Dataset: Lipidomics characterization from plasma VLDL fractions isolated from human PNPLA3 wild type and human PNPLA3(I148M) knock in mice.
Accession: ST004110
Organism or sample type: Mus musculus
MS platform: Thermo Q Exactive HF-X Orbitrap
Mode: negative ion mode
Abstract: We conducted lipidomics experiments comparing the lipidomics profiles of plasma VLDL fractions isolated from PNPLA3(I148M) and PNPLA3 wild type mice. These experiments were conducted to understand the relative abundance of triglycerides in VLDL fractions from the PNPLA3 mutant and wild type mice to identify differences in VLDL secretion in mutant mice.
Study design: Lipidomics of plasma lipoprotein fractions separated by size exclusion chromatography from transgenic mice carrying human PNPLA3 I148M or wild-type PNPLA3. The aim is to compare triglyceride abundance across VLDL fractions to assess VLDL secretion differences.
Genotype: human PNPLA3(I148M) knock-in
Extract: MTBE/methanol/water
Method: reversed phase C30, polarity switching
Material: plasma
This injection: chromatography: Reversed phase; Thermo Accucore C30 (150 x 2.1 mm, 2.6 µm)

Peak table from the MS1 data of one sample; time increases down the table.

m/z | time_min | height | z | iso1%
607.8526 | 6.71 | 6.5e4 | - | -
514.9218 | 6.73 | 1.2e5 | - | -
602.9164 | 6.73 | 7.3e4 | - | -
347.8763 | 6.73 | 5.4e4 | - | -
384.9486 | 6.73 | 5.2e4 | - | -
244.1140 | 6.74 | 6.8e4 | - | -
688.9585 | 6.74 | 6.3e4 | - | -
556.8713 | 6.76 | 1.0e5 | - | -
486.9523 | 6.76 | 7.5e4 | - | -
844.9485 | 6.77 | 1.1e5 | - | -
621.8675 | 6.77 | 8.3e4 | - | -
623.8657 | 6.77 | 5.4e4 | - | -
540.9241 | 6.79 | 1.0e5 | - | -
357.1167 | 6.79 | 7.1e4 | - | -
590.8320 | 6.79 | 6.4e4 | - | -
330.1120 | 6.79 | 6.1e4 | - | -
230.0415 | 6.80 | 6.1e4 | - | -
470.9394 | 6.82 | 1.9e5 | - | -
249.1189 | 6.82 | 8.7e4 | - | -
587.9069 | 6.82 | 7.7e4 | - | -
346.8846 | 6.82 | 7.6e4 | - | -
504.8782 | 6.82 | 7.5e4 | - | -
372.1144 | 6.82 | 7.0e4 | - | -
346.8632 | 6.82 | 5.8e4 | - | -
371.8765 | 6.82 | 5.2e4 | - | -
517.9218 | 6.82 | 4.6e4 | - | -
632.8831 | 6.83 | 1.0e5 | - | -
666.8447 | 6.83 | 8.2e4 | - | -
572.8218 | 6.83 | 7.9e4 | - | -
548.9487 | 6.83 | 7.0e4 | - | -
571.8939 | 6.85 | 6.5e4 | - | -
540.8580 | 6.86 | 1.6e5 | - | -
262.9896 | 6.86 | 7.7e4 | - | -
301.5267 | 6.86 | 7.0e4 | - | -
540.8349 | 6.86 | 6.6e4 | - | -
225.0005 | 6.88 | 1.1e5 | - | -
505.9037 | 6.88 | 5.2e4 | - | -
589.9041 | 6.88 | 5.1e4 | - | -
209.9266 | 6.88 | 5.1e4 | - | -
692.7815 | 6.89 | 8.2e4 | - | -
553.8813 | 6.89 | 5.7e4 | - | -
384.9490 | 6.89 | 5.3e4 | - | -
359.1084 | 6.91 | 8.5e4 | - | -
763.6053 | 6.91 | 6.1e4 | - | -
612.8397 | 6.91 | 6.0e4 | - | -
510.8859 | 6.91 | 4.7e4 | - | -
634.8813 | 6.92 | 1.2e5 | - | -
522.9102 | 6.92 | 8.5e4 | - | -
582.9097 | 6.94 | 1.4e5 | - | -
655.8295 | 6.94 | 7.6e4 | - | -
568.8930 | 6.95 | 1.6e5 | - | -
500.9069 | 6.95 | 1.2e5 | - | -
250.1607 | 6.95 | 9.2e4 | - | -
243.0606 | 6.95 | 7.7e4 | - | -
247.7945 | 6.95 | 7.3e4 | - | -
471.9434 | 6.95 | 6.1e4 | - | -
242.1766 | 6.99 | 8.3e4 | - | -
737.5828 | 6.99 | 6.0e4 | - | -
505.9040 | 7.01 | 8.8e4 | - | -
304.9145 | 7.01 | 4.9e4 | - | -
231.0484 | 7.01 | 4.9e4 | - | -
503.9073 | 7.03 | 5.8e4 | - | -
582.8836 | 7.03 | 5.0e4 | - | -
249.0097 | 7.06 | 1.5e5 | - | -
225.0036 | 7.07 | 1.2e5 | - | -
472.9362 | 7.07 | 1.2e5 | - | -
571.8935 | 7.09 | 5.6e4 | - | -
584.8415 | 7.10 | 9.5e4 | - | -
623.8660 | 7.10 | 6.9e4 | - | -
229.0082 | 7.10 | 5.7e4 | - | -
538.8612 | 7.12 | 1.9e5 | - | -
736.5871 | 7.12 | 8.7e4 | - | -
330.1120 | 7.12 | 6.7e4 | - | -
367.1353 | 7.12 | 6.7e4 | - | -
607.8521 | 7.13 | 8.2e4 | - | -
636.8161 | 7.13 | 5.0e4 | - | -
652.8292 | 7.15 | 1.8e5 | - | -
602.8540 | 7.15 | 1.1e5 | - | -
249.1172 | 7.15 | 8.8e4 | - | -
208.0495 | 7.15 | 5.7e4 | - | -
686.7898 | 7.15 | 5.5e4 | - | -
586.8383 | 7.16 | 1.2e5 | - | -
458.8949 | 7.16 | 1.1e5 | - | -
548.9485 | 7.16 | 7.5e4 | - | -
384.9488 | 7.16 | 7.1e4 | - | -
609.8504 | 7.16 | 5.2e4 | - | -
482.9580 | 7.17 | 1.5e5 | - | -
249.9641 | 7.17 | 7.2e4 | - | -
227.0281 | 7.17 | 5.1e4 | - | -
294.9540 | 7.19 | 8.9e4 | - | -
542.8537 | 7.19 | 8.7e4 | - | -
590.8322 | 7.19 | 8.7e4 | - | -
514.8946 | 7.19 | 7.6e4 | - | -
548.8829 | 7.19 | 7.2e4 | - | -
267.0681 | 7.19 | 6.7e4 | - | -
650.8323 | 7.19 | 6.2e4 | - | -
506.8970 | 7.21 | 1.9e5 | - | -
621.8682 | 7.21 | 8.7e4 | - | -
245.9891 | 7.21 | 7.3e4 | - | -
642.8077 | 7.22 | 1.4e5 | - | -
248.8288 | 7.22 | 1.1e5 | - | -
486.9525 | 7.22 | 1.0e5 | - | -
230.0415 | 7.22 | 6.6e4 | - | -
571.8937 | 7.22 | 6.1e4 | - | -
688.9587 | 7.22 | 5.1e4 | - | -
465.3053 | 7.22 | 5.1e4 | - | -
535.9356 | 7.24 | 5.2e4 | - | -
519.9195 | 7.24 | 5.2e4 | - | -
589.9044 | 7.24 | 4.9e4 | - | -
210.8838 | 7.25 | 1.7e5 | - | -
236.9300 | 7.25 | 1.4e5 | - | -
250.9807 | 7.25 | 1.2e5 | - | -
212.8819 | 7.25 | 9.4e4 | - | -
301.5264 | 7.25 | 5.3e4 | - | -
372.1277 | 7.27 | 5.9e4 | - | -
624.8594 | 7.28 | 1.9e5 | - | -
550.9455 | 7.28 | 1.4e5 | - | -
616.8705 | 7.28 | 1.3e5 | - | -
743.5962 | 7.28 | 1.1e5 | 1 | 71
522.9107 | 7.28 | 1.1e5 | - | -
248.9326 | 7.28 | 8.8e4 | - | -
508.8691 | 7.28 | 8.5e4 | - | -
249.1205 | 7.28 | 8.4e4 | - | -
362.9416 | 7.28 | 7.2e4 | - | -
838.9496 | 7.28 | 6.8e4 | - | -
219.0985 | 7.28 | 6.0e4 | - | -
610.8432 | 7.30 | 1.4e5 | - | -
212.9649 | 7.30 | 8.4e4 | - | -
467.9485 | 7.30 | 5.7e4 | - | -
536.9297 | 7.33 | 1.9e5 | - | -
814.6026 | 7.33 | 1.8e5 | - | -
640.8105 | 7.33 | 1.6e5 | - | -
534.9318 | 7.33 | 1.3e5 | - | -
737.5822 | 7.33 | 8.4e4 | - | -
727.6502 | 7.33 | 8.2e4 | - | -
605.8557 | 7.33 | 8.1e4 | - | -
253.1450 | 7.33 | 6.8e4 | - | -
503.9072 | 7.33 | 6.1e4 | - | -
284.9429 | 7.33 | 5.3e4 | - | -
668.8424 | 7.34 | 1.4e5 | - | -
793.6302 | 7.34 | 1.1e5 | 1 | 71
576.8829 | 7.34 | 1.0e5 | - | -
554.9391 | 7.34 | 9.4e4 | - | -
508.8938 | 7.34 | 9.0e4 | - | -
494.8530 | 7.34 | 8.5e4 | - | -
598.9224 | 7.34 | 6.6e4 | - | -
655.8295 | 7.34 | 5.5e4 | - | -
619.8713 | 7.34 | 4.5e4 | - | -
735.5830 | 7.36 | 2.0e5 | - | -
600.9197 | 7.36 | 1.0e5 | - | -
548.9487 | 7.36 | 8.8e4 | - | -
762.6028 | 7.37 | 1.3e5 | - | -
658.8202 | 7.37 | 1.2e5 | - | -
590.8982 | 7.37 | 1.1e5 | - | -
249.2201 | 7.37 | 7.1e4 | - | -
346.8846 | 7.37 | 6.7e4 | - | -
384.9485 | 7.37 | 5.1e4 | - | -
607.8524 | 7.37 | 4.7e4 | - | -
600.8538 | 7.39 | 5.6e4 | - | -
353.9550 | 7.40 | 7.9e4 | - | -
623.8657 | 7.40 | 6.6e4 | - | -
534.8665 | 7.41 | 5.5e4 | - | -
550.8805 | 7.43 | 1.8e5 | - | -
552.9428 | 7.43 | 1.3e5 | - | -
201.0989 | 7.45 | 7.6e4 | - | -
644.8051 | 7.45 | 7.4e4 | - | -
256.9555 | 7.45 | 7.1e4 | - | -
287.0694 | 7.45 | 5.7e4 | - | -
225.0038 | 7.46 | 1.2e5 | - | -
470.9134 | 7.46 | 8.0e4 | - | -
472.9117 | 7.46 | 7.3e4 | - | -
602.9166 | 7.46 | 5.6e4 | - | -
574.8194 | 7.46 | 5.4e4 | - | -
619.8714 | 7.48 | 7.9e4 | - | -
212.8816 | 7.49 | 1.4e5 | - | -
688.7876 | 7.49 | 1.0e5 | - | -
392.8197 | 7.49 | 7.8e4 | - | -
230.9561 | 7.49 | 4.9e4 | - | -
607.8519 | 7.51 | 6.7e4 | - | -
396.8920 | 7.51 | 5.7e4 | - | -
605.8548 | 7.52 | 6.1e4 | - | -
582.8834 | 7.53 | 6.0e4 | - | -
548.8832 | 7.55 | 6.4e4 | - | -
686.7901 | 7.55 | 4.9e4 | - | -
250.1604 | 7.56 | 9.5e4 | - | -
763.6056 | 7.58 | 5.9e4 | - | -
331.9731 | 7.59 | 1.3e5 | - | -
249.2137 | 7.59 | 1.0e5 | - | -
737.5815 | 7.59 | 7.0e4 | - | -
208.0726 | 7.61 | 9.1e4 | - | -
844.9491 | 7.61 | 7.3e4 | - | -
503.9075 | 7.61 | 4.6e4 | - | -
248.7300 | 7.62 | 1.4e5 | - | -
572.8223 | 7.62 | 6.3e4 | - | -
249.0102 | 7.64 | 1.1e5 | - | -
727.6498 | 7.65 | 6.4e4 | - | -
715.6140 | 7.65 | 6.3e4 | - | -
504.8770 | 7.65 | 6.1e4 | - | -
212.8818 | 7.67 | 8.0e4 | - | -
242.1766 | 7.67 | 7.2e4 | - | -
346.8606 | 7.67 | 7.0e4 | - | -
392.8201 | 7.67 | 6.7e4 | - | -
378.9327 | 7.67 | 6.6e4 | - | -
626.8561 | 7.67 | 6.3e4 | - | -
301.5250 | 7.67 | 5.3e4 | - | -
367.1354 | 7.67 | 4.7e4 | - | -
638.8135 | 7.68 | 1.1e5 | - | -
357.1167 | 7.68 | 6.5e4 | - | -
600.9203 | 7.68 | 5.6e4 | - | -
585.9098 | 7.70 | 6.3e4 | - | -
325.1845 | 7.71 | 8.2e4 | - | -
794.6333 | 7.71 | 5.7e4 | - | -
294.9540 | 7.73 | 8.6e4 | - | -
573.8920 | 7.73 | 7.9e4 | - | -
508.8937 | 7.73 | 7.8e4 | - | -
237.0756 | 7.73 | 6.2e4 | - | -
244.1139 | 7.73 | 6.1e4 | - | -
623.8658 | 7.74 | 5.5e4 | - | -
201.0989 | 7.76 | 8.3e4 | - | -
490.8588 | 7.76 | 7.2e4 | - | -
285.9092 | 7.76 | 6.3e4 | - | -
590.8328 | 7.77 | 4.9e4 | - | -
210.8838 | 7.78 | 1.9e5 | - | -
225.0038 | 7.78 | 1.1e5 | - | -
236.9298 | 7.78 | 9.3e4 | - | -
347.8760 | 7.78 | 7.9e4 | - | -
249.2138 | 7.80 | 9.8e4 | - | -
470.9129 | 7.80 | 5.2e4 | - | -
690.7839 | 7.81 | 7.4e4 | - | -
245.9891 | 7.81 | 6.6e4 | - | -
372.1277 | 7.83 | 5.8e4 | - | -
209.1545 | 7.83 | 5.0e4 | - | -
452.9235 | 7.84 | 1.0e5 | - | -
299.0982 | 7.84 | 7.2e4 | - | -
362.9415 | 7.84 | 6.0e4 | - | -
294.9540 | 7.86 | 9.0e4 | - | -
256.9555 | 7.86 | 7.4e4 | - | -
396.8916 | 7.86 | 7.3e4 | - | -
686.7910 | 7.87 | 6.7e4 | - | -
609.8494 | 7.87 | 5.0e4 | - | -
250.1605 | 7.89 | 8.6e4 | - | -
267.0680 | 7.90 | 7.4e4 | - | -
584.8413 | 7.90 | 6.4e4 | - | -
504.8765 | 7.90 | 5.6e4 | - | -
343.1243 | 7.92 | 7.5e4 | - | -
727.6493 | 7.92 | 5.8e4 | - | -
763.6058 | 7.92 | 5.8e4 | - | -
392.8200 | 7.92 | 5.3e4 | - | -
508.8700 | 7.93 | 5.7e4 | - | -
644.8050 | 7.93 | 5.1e4 | - | -
621.8683 | 7.95 | 7.2e4 | - | -
367.1352 | 7.95 | 6.4e4 | - | -
230.0414 | 7.95 | 6.2e4 | - | -
415.9251 | 7.95 | 4.5e4 | - | -
249.0097 | 7.96 | 1.4e5 | - | -
690.7851 | 7.96 | 8.1e4 | - | -
362.8760 | 7.96 | 7.4e4 | - | -
229.0082 | 7.98 | 5.7e4 | - | -
243.0605 | 8.01 | 9.1e4 | - | -
353.9548 | 8.01 | 6.5e4 | - | -
508.8941 | 8.01 | 5.5e4 | - | -
632.8831 | 8.02 | 6.4e4 | - | -
253.1444 | 8.02 | 5.9e4 | - | -
548.8830 | 8.02 | 5.6e4 | - | -
249.1180 | 8.04 | 9.6e4 | - | -
736.5864 | 8.04 | 6.9e4 | - | -
347.8760 | 8.04 | 6.6e4 | - | -
456.8981 | 8.04 | 6.2e4 | - | -
231.0485 | 8.05 | 5.3e4 | - | -
576.8831 | 8.06 | 7.9e4 | - | -
542.8547 | 8.06 | 6.6e4 | - | -
399.9604 | 8.06 | 6.4e4 | - | -
237.0756 | 8.08 | 6.1e4 | - | -
670.8380 | 8.08 | 6.0e4 | - | -
727.6491 | 8.09 | 6.7e4 | - | -
311.1692 | 8.11 | 9.1e4 | - | -
409.3111 | 8.12 | 8.5e4 | - | -
460.8918 | 8.12 | 6.2e4 | - | -
244.1139 | 8.14 | 7.1e4 | - | -
299.0980 | 8.14 | 7.0e4 | - | -
353.9548 | 8.15 | 7.1e4 | - | -
304.9144 | 8.18 | 5.4e4 | - | -
376.0681 | 8.20 | 8.0e4 | - | -
349.8736 | 8.20 | 5.4e4 | - | -
231.0488 | 8.20 | 4.5e4 | - | -
301.5285 | 8.21 | 5.5e4 | - | -
666.8440 | 8.21 | 5.0e4 | - | -
236.9299 | 8.23 | 1.6e5 | - | -
303.9142 | 8.23 | 8.4e4 | - | -
235.9195 | 8.23 | 6.4e4 | - | -
688.9577 | 8.23 | 6.1e4 | - | -
218.0781 | 8.23 | 5.2e4 | - | -
838.9481 | 8.24 | 8.3e4 | - | -
227.0281 | 8.24 | 5.0e4 | - | -
208.0726 | 8.30 | 8.7e4 | - | -
249.1188 | 8.30 | 7.3e4 | - | -
230.0414 | 8.30 | 6.6e4 | - | -
256.9555 | 8.30 | 6.6e4 | - | -
225.0005 | 8.32 | 1.4e5 | - | -
346.8847 | 8.32 | 7.8e4 | - | -
688.7866 | 8.32 | 7.2e4 | - | -
396.8917 | 8.32 | 6.5e4 | - | -
392.8200 | 8.32 | 5.8e4 | - | -
621.8680 | 8.32 | 5.5e4 | - | -
253.1450 | 8.33 | 7.2e4 | - | -
582.8825 | 8.33 | 5.1e4 | - | -
598.9228 | 8.33 | 5.0e4 | - | -
452.9232 | 8.34 | 9.3e4 | - | -
576.8830 | 8.34 | 6.7e4 | - | -
250.9805 | 8.37 | 9.3e4 | - | -
248.8268 | 8.37 | 9.1e4 | - | -
540.9240 | 8.37 | 7.8e4 | - | -
346.8603 | 8.37 | 7.7e4 | - | -
773.6430 | 8.37 | 5.0e4 | - | -
600.9202 | 8.37 | 4.7e4 | - | -
212.9790 | 8.39 | 1.1e5 | - | -
573.8911 | 8.39 | 6.3e4 | - | -
472.9116 | 8.39 | 5.2e4 | - | -
736.5865 | 8.40 | 6.8e4 | - | -
248.9372 | 8.43 | 1.6e5 | - | -
325.1846 | 8.45 | 8.8e4 | - | -
245.9891 | 8.45 | 7.4e4 | - | -
616.8706 | 8.45 | 7.2e4 | - | -
542.8539 | 8.45 | 5.1e4 | - | -
840.9452 | 8.45 | 4.6e4 | - | -
522.9105 | 8.46 | 5.2e4 | - | -
249.9641 | 8.48 | 7.3e4 | - | -
554.9389 | 8.49 | 5.7e4 | - | -
367.1354 | 8.49 | 5.2e4 | - | -
486.9521 | 8.51 | 6.4e4 | - | -
343.1241 | 8.51 | 5.8e4 | - | -
359.1081 | 8.52 | 8.5e4 | - | -
534.9318 | 8.52 | 7.3e4 | - | -
582.8824 | 8.52 | 5.1e4 | - | -
838.9484 | 8.54 | 8.5e4 | - | -
294.9540 | 8.54 | 7.1e4 | - | -
346.9975 | 8.54 | 6.5e4 | - | -
492.8565 | 8.54 | 6.3e4 | - | -
636.8777 | 8.55 | 6.2e4 | - | -
201.0989 | 8.60 | 7.9e4 | - | -
236.9298 | 8.61 | 7.2e4 | - | -
237.0757 | 8.61 | 6.8e4 | - | -
212.9650 | 8.61 | 6.6e4 | - | -
250.1606 | 8.65 | 9.1e4 | - | -
247.7947 | 8.65 | 8.0e4 | - | -
586.8379 | 8.65 | 6.7e4 | - | -
248.8266 | 8.67 | 8.0e4 | - | -
514.9215 | 8.71 | 7.9e4 | - | -
456.8981 | 8.71 | 6.9e4 | - | -
212.8818 | 8.71 | 4.5e4 | - | -
248.9378 | 8.73 | 1.8e5 | - | -
616.8706 | 8.73 | 8.3e4 | - | -
357.1167 | 8.73 | 7.2e4 | - | -
230.0415 | 8.73 | 6.7e4 | - | -
458.8946 | 8.73 | 5.5e4 | - | -
330.1118 | 8.74 | 7.3e4 | - | -
840.9460 | 8.74 | 5.1e4 | - | -
248.8294 | 8.76 | 9.8e4 | - | -
249.9636 | 8.77 | 7.7e4 | - | -
301.5258 | 8.77 | 6.4e4 | - | -
393.9435 | 8.79 | 5.4e4 | - | -
756.9454 | 8.80 | 6.5e4 | - | -
542.8545 | 8.80 | 6.4e4 | - | -
231.0486 | 8.82 | 4.9e4 | - | -
248.7305 | 8.83 | 1.4e5 | - | -
378.9326 | 8.83 | 5.0e4 | - | -
267.0680 | 8.86 | 6.4e4 | - | -
330.1120 | 8.86 | 5.1e4 | - | -
634.8816 | 8.88 | 5.4e4 | - | -
424.8887 | 8.89 | 1.0e5 | - | -
242.1767 | 8.92 | 8.2e4 | - | -
466.9451 | 8.92 | 8.0e4 | - | -
376.0683 | 8.92 | 4.6e4 | - | -
294.9540 | 8.95 | 1.0e5 | - | -
227.0280 | 8.98 | 5.7e4 | - | -
247.7945 | 8.99 | 6.2e4 | - | -
582.9090 | 9.02 | 1.0e5 | - | -
616.8699 | 9.02 | 5.8e4 | - | -
301.5258 | 9.02 | 5.3e4 | - | -
466.9445 | 9.04 | 9.4e4 | - | -
586.8382 | 9.07 | 6.2e4 | - | -
602.8535 | 9.08 | 7.4e4 | - | -
280.0898 | 9.08 | 6.9e4 | - | -
237.0757 | 9.08 | 5.7e4 | - | -
212.9649 | 9.08 | 5.4e4 | - | -
610.8426 | 9.10 | 9.1e4 | - | -
357.0644 | 9.10 | 6.9e4 | - | -
245.9891 | 9.11 | 9.0e4 | - | -
372.1140 | 9.16 | 6.8e4 | - | -
231.0483 | 9.16 | 6.3e4 | - | -
346.9975 | 9.16 | 6.0e4 | - | -
372.1273 | 9.16 | 5.8e4 | - | -
500.9067 | 9.19 | 8.0e4 | - | -
443.1508 | 9.19 | 4.9e4 | - | -
299.0981 | 9.22 | 8.0e4 | - | -
838.9488 | 9.22 | 7.8e4 | - | -
638.8129 | 9.22 | 6.4e4 | - | -
225.0002 | 9.23 | 1.4e5 | - | -
244.1139 | 9.24 | 9.3e4 | - | -
658.8200 | 9.26 | 7.7e4 | - | -
